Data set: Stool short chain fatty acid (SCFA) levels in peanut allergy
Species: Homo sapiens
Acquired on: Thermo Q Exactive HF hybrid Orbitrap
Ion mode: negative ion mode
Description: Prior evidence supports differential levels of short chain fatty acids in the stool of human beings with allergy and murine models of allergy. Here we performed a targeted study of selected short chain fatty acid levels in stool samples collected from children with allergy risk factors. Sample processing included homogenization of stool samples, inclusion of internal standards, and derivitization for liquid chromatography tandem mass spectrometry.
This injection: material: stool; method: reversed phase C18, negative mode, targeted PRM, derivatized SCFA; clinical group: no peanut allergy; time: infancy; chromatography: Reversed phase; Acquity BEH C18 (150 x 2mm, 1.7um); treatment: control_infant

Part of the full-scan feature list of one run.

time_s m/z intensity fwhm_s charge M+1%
582 171.8310 4.8e3 10 - -
582 458.8618 3.9e3 2 - -
583 196.9462 1.2e4 1 - -
583 423.0926 4.2e3 2 - -
583 188.8870 4.1e3 8 - -
583 186.9137 4.0e3 16 - -
583 166.9259 4.0e3 5 - -
583 355.1586 1.3e4 9 - -
583 476.1093 5.4e3 2 - -
583 154.9319 4.7e3 6 - -
583 248.8998 3.9e3 6 - -
583 297.2437 3.8e3 2 - -
583 207.9844 3.7e3 7 - -
583 355.1049 3.7e3 2 - -
583 440.1326 2.2e4 3 - -
583 196.9462 1.2e4 1 - -
583 432.0854 5.4e3 2 - -
583 265.0307 4.6e3 24 - -
584 429.0665 5.1e3 4 - -
584 311.8520 4.1e3 30 - -
584 157.8713 6.2e3 6 - -
584 166.0137 3.8e3 9 - -
584 453.9267 3.8e3 5 - -
585 287.9127 3.9e3 2 - -
585 466.8741 3.8e3 6 - -
585 263.8894 3.7e3 6 - -
585 181.0862 4.6e3 12 - -
585 288.9532 4.3e3 15 - -
586 323.9005 4.3e3 24 - -
586 185.0061 3.8e3 15 - -
586 154.8975 3.7e3 5 - -
586 431.2288 4.9e3 3 - -
586 214.1071 4.7e3 38 - -
586 492.8057 4.0e3 8 - -
586 343.1586 1.8e4 5 1 18
586 218.8534 4.0e3 4 - -
586 180.9228 3.8e3 8 - -
586 190.9466 7.4e3 24 - -
586 237.9074 3.9e3 3 - -
587 174.9256 4.1e3 15 - -
587 240.9027 3.6e3 8 - -
587 277.9065 3.8e3 3 - -
587 179.8915 3.6e3 4 - -
587 306.0344 1.0e4 3 - -
588 174.9963 5.4e3 4 - -
588 165.8936 4.2e3 4 - -
588 274.8856 4.0e3 2 - -
588 181.9464 3.8e3 10 - -
589 336.0451 1.5e4 3 - -
589 469.1114 5.7e3 3 - -
589 447.1275 4.3e3 2 - -
589 228.9938 4.2e3 15 - -
589 327.1911 4.1e3 6 - -
589 210.9832 3.9e3 30 - -
589 207.0506 1.0e4 2 - -
589 180.0407 4.3e3 15 - -
589 284.9247 3.8e3 13 - -
589 365.8891 4.9e3 21 - -
590 453.2861 2.1e4 2 1 29
590 407.2805 1.1e4 2 - -
590 157.8714 5.7e3 4 - -
590 475.2678 5.2e3 2 - -
590 388.8588 3.9e3 4 - -
590 160.9145 3.8e3 6 - -
590 234.7613 3.6e3 9 - -
590 222.8989 4.9e3 18 - -
590 319.8878 3.8e3 8 - -
590 445.8317 3.7e3 13 - -
590 234.0519 2.0e4 3 - -
590 190.0616 9.4e3 3 - -
590 270.0289 9.1e3 3 - -
590 195.9242 4.2e3 13 - -
590 453.8555 3.7e3 2 - -
591 254.1761 6.6e3 3 - -
591 379.9829 5.2e3 2 - -
591 297.0478 1.0e4 3 - -
591 187.9337 5.2e3 62 - -
591 356.8880 4.5e3 7 - -
591 352.8723 4.1e3 42 - -
591 280.0576 6.3e3 3 - -
592 444.1275 7.8e3 3 - -
592 198.0787 3.8e3 5 - -
592 181.0155 4.7e3 11 - -
592 297.2439 4.4e3 4 - -
592 185.0812 4.3e3 28 - -
592 157.8715 5.5e3 3 - -
592 171.8310 4.6e3 5 - -
592 229.9007 3.7e3 3 - -
592 410.8604 4.8e3 16 - -
592 318.9522 4.3e3 1 - -
593 207.9839 3.6e3 9 - -
593 445.1115 7.1e3 3 - -
593 395.1510 7.0e3 12 - -
594 384.0815 9.8e3 3 - -
594 333.0842 5.6e3 3 - -
594 322.9043 5.3e3 73 - -
594 197.0602 5.7e3 3 - -
594 355.1223 4.1e3 6 - -
594 387.1147 3.8e3 3 - -
594 160.9145 3.6e3 4 - -
